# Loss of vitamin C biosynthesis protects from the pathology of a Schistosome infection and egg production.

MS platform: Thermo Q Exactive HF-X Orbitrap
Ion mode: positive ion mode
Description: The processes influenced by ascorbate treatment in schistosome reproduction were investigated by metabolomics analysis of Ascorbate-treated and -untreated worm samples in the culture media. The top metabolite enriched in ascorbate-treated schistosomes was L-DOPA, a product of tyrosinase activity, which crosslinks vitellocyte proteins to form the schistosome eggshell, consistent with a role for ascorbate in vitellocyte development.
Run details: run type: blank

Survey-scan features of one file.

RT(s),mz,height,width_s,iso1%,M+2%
66,209.189,8.8e5,7,-,-
66,173.132,8.3e5,5,-,-
66,149.059,8.0e5,12,-,-
66,546.398,7.6e5,11,-,-
66,163.148,7.5e5,14,-,-
66,93.070,7.0e5,14,-,-
66,99.044,6.6e5,15,-,-
66,336.325,6.0e5,11,-,-
66,181.158,5.6e5,9,-,-
66,207.017,4.8e5,8,-,-
66,92.057,4.4e5,6,-,-
66,532.383,4.3e5,6,-,-
66,178.086,3.8e5,11,-,-
66,309.278,3.7e5,10,-,-
67,191.143,8.8e5,8,-,-
67,280.175,8.0e5,7,-,-
67,652.497,7.6e5,9,-,-
67,331.129,7.2e5,9,-,-
67,149.132,7.2e5,11,-,-
67,700.482,6.8e5,5,-,-
67,87.044,6.8e5,9,-,-
67,542.351,6.8e5,14,-,-
67,341.268,6.7e5,10,-,-
67,766.529,6.4e5,7,-,-
67,540.446,6.4e5,8,-,-
67,696.524,6.3e5,7,-,-
67,620.434,6.3e5,5,-,-
67,626.482,6.2e5,5,-,-
67,608.471,6.1e5,7,-,-
67,706.456,6.0e5,8,-,-
67,385.163,5.8e5,8,-,-
67,670.507,5.8e5,9,-,-
67,253.215,5.8e5,7,-,-
67,576.409,5.7e5,7,-,-
67,471.305,5.6e5,7,-,-
67,756.548,5.5e5,10,-,-
67,213.148,5.4e5,9,-,-
67,642.477,5.3e5,5,-,-
67,131.085,5.2e5,6,-,-
67,488.248,4.8e5,6,-,-
